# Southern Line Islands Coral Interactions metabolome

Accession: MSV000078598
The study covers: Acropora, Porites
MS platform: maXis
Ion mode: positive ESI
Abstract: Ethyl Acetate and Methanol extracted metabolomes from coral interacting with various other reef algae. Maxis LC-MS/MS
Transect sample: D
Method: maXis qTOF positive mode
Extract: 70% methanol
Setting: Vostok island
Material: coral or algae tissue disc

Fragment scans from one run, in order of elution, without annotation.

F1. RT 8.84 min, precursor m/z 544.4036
139.071   37
180.077   28
183.066   44
185.078   40
207.063   80
215.987   28
225.073   100
235.132   26
281.135   50
319.130   26
434.244   44
435.257   37
541.298   30
544.411   37

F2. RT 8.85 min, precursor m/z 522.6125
123.045   57
155.174   65
173.086   67
177.129   67
185.109   100
190.121   76
237.126   60
266.151   57
273.152   58
395.245   57
401.270   79
481.250   70
519.368   65
520.312   67

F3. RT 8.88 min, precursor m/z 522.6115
111.116   52
125.096   56
163.110   91
192.142   53
193.148   55
225.070   100
256.254   52
264.122   76
349.199   56
363.323   54
481.241   63
519.437   58
520.404   69
520.817   57

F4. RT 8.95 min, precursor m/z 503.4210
156.984   31
179.108   38
207.100   31
219.066   36
235.114   31
235.138   33
297.106   33
391.200   36
392.222   51
393.232   100
485.408   37
500.393   50
501.387   94
501.456   35

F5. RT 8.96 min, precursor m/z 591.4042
133.979   49
135.113   100
163.118   58
173.094   60
177.092   85
222.895   60
260.186   61
270.319   53
276.146   60
287.172   55
293.174   52
588.427   57
589.303   54
589.485   67

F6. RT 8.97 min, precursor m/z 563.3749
146.863   24
179.066   33
197.077   100
197.106   27
215.113   25
448.264   35
449.261   23
451.234   23
503.328   84
505.248   24
560.388   34
561.335   29
561.379   71
561.453   33

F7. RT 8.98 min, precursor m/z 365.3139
98.059   40
107.088   43
109.097   42
110.060   36
121.101   37
123.078   37
128.069   41
149.023   35
158.096   44
158.962   56
175.106   41
179.140   100
349.181   36
352.398   38

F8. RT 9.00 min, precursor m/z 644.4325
164.921   43
176.151   43
234.145   74
267.082   52
280.158   100
303.150   43
312.190   44
321.151   49
398.294   47
479.282   50
500.471   47
586.406   68
641.428   60
642.449   47

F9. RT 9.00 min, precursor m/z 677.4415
218.199   59
235.100   64
261.109   61
293.134   94
306.129   62
308.184   59
319.228   63
331.938   73
337.272   69
455.283   59
643.255   67
674.523   73
675.265   79
675.435   100

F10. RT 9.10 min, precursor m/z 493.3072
111.115   68
210.174   75
257.267   68
273.145   68
281.177   82
288.088   69
333.280   75
361.151   69
412.382   72
447.269   85
451.277   71
491.281   91
491.324   95
491.363   100

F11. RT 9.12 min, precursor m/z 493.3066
109.100   68
119.116   63
121.102   64
151.157   67
161.129   64
177.158   64
191.068   68
221.155   73
235.118   67
238.232   75
424.224   63
491.297   100
491.338   74
491.438   86

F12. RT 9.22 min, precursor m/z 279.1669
121.851   15
149.023   100
151.179   14
157.079   14
160.988   40
163.113   15
165.995   12
185.087   12
187.118   15
197.008   25
202.008   17
204.982   15
205.988   12
221.895   15

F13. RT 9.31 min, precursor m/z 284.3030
96.075   49
99.079   45
123.036   43
126.129   61
135.115   48
139.110   41
181.029   47
196.114   65
196.977   51
210.220   47
240.178   42
252.270   70
266.286   76
267.280   100

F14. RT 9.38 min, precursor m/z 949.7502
438.491   8
482.532   13
483.536   9
485.398   8
486.353   100
486.415   6
487.356   41
487.400   4
488.362   7
489.325   5
489.425   4
491.335   5
561.372   5
562.382   5

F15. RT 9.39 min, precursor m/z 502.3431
111.042   70
158.965   76
164.918   73
193.084   70
303.103   82
315.177   71
321.133   73
403.330   74
415.382   99
443.344   100
487.335   86
499.346   89
499.396   85
500.531   82

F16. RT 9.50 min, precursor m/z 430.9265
125.018   22
132.090   22
158.964   52
163.108   25
203.155   22
226.952   100
251.136   24
319.227   28
362.286   23
388.373   24
428.263   25
428.309   26
428.376   22
429.370   86

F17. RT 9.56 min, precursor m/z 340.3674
111.080   77
125.098   59
131.129   63
142.093   70
160.070   71
167.137   56
179.068   60
179.103   57
226.215   63
247.237   61
270.323   67
284.303   70
297.155   61
338.342   100

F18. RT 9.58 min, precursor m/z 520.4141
190.120   11
191.105   20
219.098   6
232.129   19
233.139   9
250.141   100
251.145   13
252.143   4
278.135   20
296.149   9
408.269   9
465.509   5
517.412   6
517.475   6

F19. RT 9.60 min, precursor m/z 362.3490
97.062   45
113.054   41
121.101   41
143.084   46
145.024   49
158.959   100
177.026   47
182.026   41
195.172   53
217.115   42
240.859   43
291.251   47
360.220   39
360.281   42

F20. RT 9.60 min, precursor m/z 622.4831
225.129   63
226.946   52
275.099   67
306.173   53
335.219   68
340.351   100
349.170   57
375.270   56
558.536   53
562.999   53
619.329   82
619.378   63
619.482   64
620.436   90

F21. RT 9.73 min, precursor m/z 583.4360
151.076   7
161.059   14
179.067   14
189.054   6
197.078   10
207.064   23
208.070   7
211.063   7
225.074   100
226.078   9
263.127   6
281.138   8
283.137   5
299.148   6

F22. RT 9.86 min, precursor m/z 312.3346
107.970   67
111.082   100
111.101   87
140.143   83
149.133   65
158.152   65
161.094   93
174.049   65
214.120   65
230.046   89
266.288   57
278.285   96
294.308   74
294.332   63

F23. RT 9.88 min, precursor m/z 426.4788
158.966   36
193.151   35
198.221   92
202.218   38
203.107   35
217.080   35
226.252   43
227.256   35
230.247   72
254.281   91
258.277   100
296.326   36
324.377   35
408.295   35

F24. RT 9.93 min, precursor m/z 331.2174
91.062   76
105.032   90
106.081   100
133.059   52
165.128   88
209.105   76
212.129   64
224.134   70
228.153   62
242.993   58
275.159   84
301.155   98
313.169   96
315.162   58

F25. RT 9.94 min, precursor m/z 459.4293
193.929   44
254.939   50
291.232   39
293.191   42
312.721   42
329.115   39
333.204   39
361.234   64
371.188   42
371.234   46
441.254   44
457.299   55
457.401   100
457.447   40

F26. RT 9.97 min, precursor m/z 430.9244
123.043   28
149.018   30
158.963   100
204.135   26
245.107   31
255.155   40
269.323   25
289.136   24
319.187   27
325.090   25
387.315   25
429.269   36
429.276   31
429.308   29

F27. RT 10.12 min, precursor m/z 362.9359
158.964   52
207.101   19
207.139   16
219.141   18
226.949   33
251.102   15
254.254   17
271.161   16
303.128   22
318.252   17
329.156   18
360.240   19
361.228   57
361.272   100

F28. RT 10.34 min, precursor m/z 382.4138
76.954   10
91.922   8
107.965   8
109.103   9
121.062   13
137.091   10
145.098   7
158.152   100
159.154   12
168.882   7
172.170   10
226.960   7
235.123   9
252.275   7

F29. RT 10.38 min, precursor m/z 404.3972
111.118   70
135.001   66
139.066   57
158.961   62
209.091   62
251.184   71
277.180   57
306.174   58
315.180   58
332.212   65
337.162   100
345.229   58
367.275   67
402.405   84

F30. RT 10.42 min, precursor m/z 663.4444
158.961   30
180.101   24
206.131   24
226.955   45
233.089   25
309.202   25
333.272   27
521.286   27
593.333   32
599.599   24
660.539   27
661.351   27
661.465   100
661.563   28

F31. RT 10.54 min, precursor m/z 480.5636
109.100   23
111.084   28
156.960   27
165.105   22
242.282   33
254.285   35
256.291   30
295.156   31
419.212   22
436.485   61
437.493   27
449.241   100
450.247   29
478.324   27

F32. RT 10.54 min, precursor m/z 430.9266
121.101   12
135.115   11
158.965   55
226.950   100
251.127   9
255.085   10
277.142   11
312.187   9
364.191   11
387.245   9
429.225   10
429.253   45
429.300   18
429.334   19

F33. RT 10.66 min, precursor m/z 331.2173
107.089   65
123.085   56
139.073   83
161.124   58
165.120   83
171.097   62
231.894   92
240.264   69
252.779   85
265.101   63
273.152   81
275.119   60
304.168   73
329.193   100

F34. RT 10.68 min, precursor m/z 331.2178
107.974   100
111.080   79
111.099   51
135.820   49
151.076   59
188.108   47
240.286   60
255.056   46
256.071   40
263.128   54
271.159   57
273.106   70
291.157   46
297.131   80

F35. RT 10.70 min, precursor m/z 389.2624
113.058   83
147.003   87
188.985   100
196.016   94
233.074   78
262.162   80
279.184   80
315.161   82
320.192   78
321.194   80
331.181   93
331.211   93
331.263   82
357.205   89

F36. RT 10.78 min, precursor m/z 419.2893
133.084   36
205.085   83
207.095   60
219.140   35
219.181   37
294.128   35
308.986   34
310.128   35
333.156   37
357.208   43
359.178   44
401.307   45
417.250   79
417.291   100

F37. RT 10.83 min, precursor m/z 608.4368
138.077   56
141.161   46
247.170   63
284.299   82
407.324   52
437.048   53
459.017   46
477.263   53
520.633   55
521.596   60
551.430   47
592.642   49
605.402   100
606.411   55

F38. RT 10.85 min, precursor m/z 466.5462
131.087   34
167.075   43
175.072   41
184.040   35
191.178   31
208.176   47
235.130   38
268.311   39
326.344   33
353.229   35
427.259   33
463.294   100
464.293   32
464.411   35

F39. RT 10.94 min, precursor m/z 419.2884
128.052   64
147.115   54
163.078   53
191.071   60
212.109   53
275.159   82
299.187   54
344.168   57
359.221   54
359.258   69
404.267   56
417.242   100
417.271   78
417.294   91

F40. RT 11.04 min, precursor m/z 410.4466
114.098   34
121.061   32
158.150   100
163.147   36
165.197   32
177.087   33
184.151   44
205.042   38
278.945   34
281.181   32
281.307   38
291.194   32
319.199   32
351.171   35

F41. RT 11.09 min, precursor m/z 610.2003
149.044   34
221.083   32
239.104   20
281.051   18
283.050   15
285.008   26
299.064   23
300.063   17
355.068   100
356.072   17
357.067   26
359.065   15
400.985   21
480.266   19

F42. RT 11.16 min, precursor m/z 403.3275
109.095   63
134.999   63
161.053   71
163.110   66
207.146   73
223.097   71
234.111   64
269.139   64
275.842   84
336.142   63
345.234   100
374.252   70
387.208   71
401.105   66

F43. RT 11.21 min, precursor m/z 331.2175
95.085   69
109.104   65
119.081   95
135.120   73
141.092   65
147.028   75
147.076   75
153.858   67
176.082   80
215.076   84
229.120   76
237.115   76
274.160   100
329.182   89

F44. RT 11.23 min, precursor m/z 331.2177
123.093   100
139.030   84
177.100   61
181.961   71
193.042   54
240.268   63
263.126   64
275.161   82
277.136   48
282.777   71
315.221   54
327.149   38
328.136   36
329.179   57

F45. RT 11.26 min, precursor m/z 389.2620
121.963   76
147.041   41
176.996   41
178.985   71
196.034   44
221.145   37
240.167   38
267.140   39
275.147   42
331.186   58
331.254   37
359.204   40
373.217   45
387.226   100

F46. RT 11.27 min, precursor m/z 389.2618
149.026   47
163.106   48
188.985   45
205.114   48
221.116   51
234.102   57
243.126   48
273.109   47
275.132   46
318.940   46
327.187   64
359.832   48
387.234   100
387.373   49

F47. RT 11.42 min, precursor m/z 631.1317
158.965   38
226.951   100
289.080   10
362.924   11
541.494   12
543.421   10
561.458   12
573.393   10
628.438   10
628.467   16
628.545   11
628.761   10
629.450   11
629.545   34

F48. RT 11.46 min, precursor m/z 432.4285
108.079   15
123.092   17
141.051   15
158.962   100
172.113   15
176.973   16
203.109   15
205.083   15
224.097   15
249.113   19
249.187   18
333.245   16
371.249   15
429.262   15

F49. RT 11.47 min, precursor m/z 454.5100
100.080   23
125.100   25
128.150   25
198.219   23
226.250   100
230.251   53
254.284   43
258.281   33
277.116   24
282.316   37
385.225   24
436.488   55
437.490   30
452.237   29

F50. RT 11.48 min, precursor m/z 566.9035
158.961   48
223.227   10
226.948   100
227.953   24
253.109   10
284.293   12
312.153   10
452.840   10
477.300   10
511.461   12
563.377   16
564.373   16
564.611   12
565.363   17

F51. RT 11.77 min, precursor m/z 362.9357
125.095   16
145.097   14
158.961   93
179.142   24
226.950   27
278.137   14
307.068   14
307.145   19
317.731   18
343.258   13
360.232   15
361.156   29
361.226   58
361.266   100

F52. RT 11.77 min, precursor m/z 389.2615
103.957   42
122.101   45
221.106   45
233.115   42
235.118   43
251.166   40
253.040   42
259.127   41
287.121   41
319.134   42
331.177   58
333.164   49
369.178   43
387.235   100

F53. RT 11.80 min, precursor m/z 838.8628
158.960   22
195.132   23
226.948   64
293.016   16
294.932   16
362.924   69
430.909   100
498.899   29
498.949   15
499.102   15
522.596   24
523.588   16
566.884   15
633.354   15

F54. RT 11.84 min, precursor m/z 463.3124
109.102   37
134.085   43
190.161   40
191.026   43
207.095   38
299.186   38
333.314   38
345.243   43
377.198   65
401.290   63
417.298   49
460.397   37
461.292   100
461.360   61

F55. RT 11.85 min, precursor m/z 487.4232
158.967   82
165.051   72
176.077   68
216.924   100
230.136   79
233.128   71
249.112   68
279.162   75
387.210   69
410.267   74
418.285   68
431.252   72
485.322   94
485.379   81

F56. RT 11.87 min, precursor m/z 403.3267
99.039   58
118.071   62
173.081   56
175.037   73
193.084   100
201.980   63
271.155   97
273.161   57
308.204   56
321.122   65
343.210   65
345.243   61
360.111   66
378.071   63

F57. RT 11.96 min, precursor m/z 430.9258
107.089   22
158.965   100
161.020   25
178.987   22
207.107   29
207.127   22
219.139   22
226.954   65
277.131   33
279.116   23
305.128   24
376.341   22
389.219   23
429.328   23

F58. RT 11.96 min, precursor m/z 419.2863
121.104   43
152.076   36
179.064   38
216.928   66
230.923   39
234.113   38
257.166   38
263.202   38
319.155   38
372.259   41
401.302   43
417.254   78
417.303   100
417.364   49

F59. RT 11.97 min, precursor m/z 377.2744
58.977   22
99.076   25
107.966   28
134.035   24
139.108   22
149.055   30
165.093   28
181.105   28
193.088   33
239.128   25
263.168   30
269.109   26
375.239   100
377.271   30

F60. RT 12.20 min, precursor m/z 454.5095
202.215   19
219.852   21
226.251   26
228.234   37
230.242   23
254.287   43
259.270   22
296.151   20
325.062   18
385.192   22
393.155   19
436.488   25
452.260   30
452.484   100

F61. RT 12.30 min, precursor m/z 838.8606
226.952   31
228.954   14
346.176   11
349.167   11
362.927   35
375.245   11
430.911   100
431.911   13
485.379   12
498.905   21
522.599   20
566.887   13
835.617   19
836.601   32

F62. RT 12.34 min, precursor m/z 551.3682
254.283   74
280.167   48
282.316   61
284.297   82
346.287   47
347.276   48
431.392   46
444.336   49
464.518   91
492.551   55
534.554   49
549.287   64
549.354   100
549.414   47

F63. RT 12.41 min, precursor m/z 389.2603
109.100   27
135.118   36
192.071   30
207.142   31
233.124   28
261.104   28
277.151   33
324.239   27
327.188   26
333.199   26
335.186   29
349.928   29
371.208   31
387.247   100

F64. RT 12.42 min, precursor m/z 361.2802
111.076   43
125.056   47
154.022   41
158.963   100
159.967   43
176.138   45
179.101   44
184.206   41
253.144   38
291.114   41
295.122   41
321.089   40
359.207   80
359.240   77

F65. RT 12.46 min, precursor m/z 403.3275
164.086   71
165.087   75
189.018   90
193.078   61
203.104   70
205.157   80
314.187   65
315.181   67
319.188   62
333.273   65
343.217   100
359.198   83
401.260   67
401.299   94

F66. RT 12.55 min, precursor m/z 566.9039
90.979   9
158.965   20
159.967   7
170.218   6
226.952   100
227.956   8
254.279   7
282.316   19
284.296   13
563.368   8
563.419   5
564.385   30
564.614   7
565.353   11

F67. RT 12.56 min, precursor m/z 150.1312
64.039   32
94.065   38
105.078   46
117.057   10
120.081   47
121.074   48
121.081   34
122.076   44
132.079   39
133.075   44
134.094   100
135.104   64
135.143   50
136.089   49

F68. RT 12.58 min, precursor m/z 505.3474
121.058   23
193.091   22
233.112   22
235.150   25
237.113   25
277.148   22
280.172   26
307.131   23
371.171   25
437.227   34
446.336   23
503.310   100
503.372   57
503.407   60

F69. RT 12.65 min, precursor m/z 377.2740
123.038   30
173.075   30
179.068   35
193.086   31
235.132   37
253.114   37
265.180   29
283.102   36
293.139   29
311.139   29
315.193   39
319.149   29
319.213   31
375.239   100

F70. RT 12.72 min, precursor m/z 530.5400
111.076   48
226.948   100
291.229   43
294.943   43
307.151   50
331.213   46
375.244   49
419.270   44
425.296   47
445.345   44
471.392   45
527.403   90
528.334   84
528.551   55

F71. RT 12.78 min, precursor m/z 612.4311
149.130   37
186.120   31
226.948   52
340.995   31
371.217   44
375.385   31
406.304   35
406.951   39
517.305   35
545.163   46
545.461   42
547.494   33
580.326   33
610.648   100

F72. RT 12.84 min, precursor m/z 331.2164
125.091   80
147.003   86
158.096   82
167.105   86
172.116   84
177.158   89
235.163   82
243.051   75
268.272   80
273.150   93
310.319   77
313.197   100
329.133   68
329.198   86

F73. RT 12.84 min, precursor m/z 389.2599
108.091   66
123.038   100
137.058   70
148.117   68
219.102   60
222.055   65
224.109   57
247.090   64
265.148   70
329.177   61
329.220   58
331.188   64
331.282   65
387.235   96

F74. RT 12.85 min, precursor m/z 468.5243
151.149   34
159.003   29
173.057   31
177.102   34
215.099   33
240.267   53
254.285   45
275.162   29
276.140   29
315.144   31
403.355   31
405.308   29
431.240   28
466.503   100

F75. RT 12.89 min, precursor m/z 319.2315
110.103   41
121.104   11
123.086   66
132.079   51
144.898   46
149.133   60
203.105   43
215.060   37
219.133   39
247.123   41
251.125   100
275.200   58
317.220   33
317.263   24

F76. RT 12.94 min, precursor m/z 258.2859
128.077   58
133.085   53
133.929   54
137.101   40
157.987   40
162.122   31
171.106   39
174.131   37
178.987   100
202.153   46
256.289   33

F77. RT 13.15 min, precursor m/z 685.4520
90.973   33
158.964   59
178.125   34
179.118   57
226.951   100
276.946   36
284.920   38
349.158   33
430.925   68
448.903   40
483.285   49
683.462   40
683.591   35
683.644   59

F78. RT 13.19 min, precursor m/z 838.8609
158.965   24
205.903   9
226.950   63
294.938   18
307.187   8
333.167   8
362.926   98
363.933   9
430.163   9
430.916   100
431.920   12
498.903   35
566.892   18
584.612   8

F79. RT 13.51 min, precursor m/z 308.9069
108.057   82
159.976   64
181.018   90
195.092   87
213.145   66
221.190   85
223.065   64
223.919   93
229.071   77
237.906   64
241.886   85
251.130   66
270.919   70
307.112   100

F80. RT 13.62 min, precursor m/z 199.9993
83.021   42
96.936   60
106.989   54
107.928   35
120.953   55
126.957   35
133.078   36
134.958   52
138.957   61
140.957   63
155.971   34
156.973   100
157.004   39
177.917   43

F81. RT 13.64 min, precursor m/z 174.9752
101.961   50
105.047   58
106.989   50
113.947   55
129.998   50
136.923   37
138.957   100
140.960   72
152.061   42
155.966   33
156.952   41
156.971   37
157.958   34
170.972   43

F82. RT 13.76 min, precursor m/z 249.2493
135.052   100
136.057   38
140.148   41
158.032   41
166.114   42
167.055   38
175.070   35
194.914   36
195.908   42
204.944   34
212.936   34
221.914   34
226.965   38
242.965   43

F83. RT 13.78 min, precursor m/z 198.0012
96.939   34
116.939   31
116.975   42
122.946   63
136.945   31
137.943   31
138.952   100
139.952   40
140.952   31
140.969   51
141.965   31
157.002   33
168.902   32
174.971   83

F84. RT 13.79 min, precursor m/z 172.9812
106.993   30
112.954   32
114.941   36
120.952   32
130.008   58
131.015   38
132.002   50
134.939   51
138.950   100
140.065   42
141.956   37
143.995   34
153.942   32
156.959   28

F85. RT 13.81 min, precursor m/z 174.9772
88.013   26
90.901   54
97.967   27
104.957   52
120.939   47
125.995   25
138.950   100
139.990   42
140.928   31
142.013   35
154.981   24
158.965   39
160.973   21
174.975   55

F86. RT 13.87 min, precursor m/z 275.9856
49.983   42
94.968   47
136.940   38
150.917   41
154.929   38
183.913   38
198.929   69
199.931   40
200.954   50
203.945   44
216.943   47
229.904   51
234.951   100
272.889   40

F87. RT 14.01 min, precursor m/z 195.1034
87.938   56
97.938   44
109.961   41
116.937   23
120.954   47
138.954   100
140.957   42
148.102   50
156.962   76
165.075   35
166.955   36
174.971   68
180.915   39
188.122   36
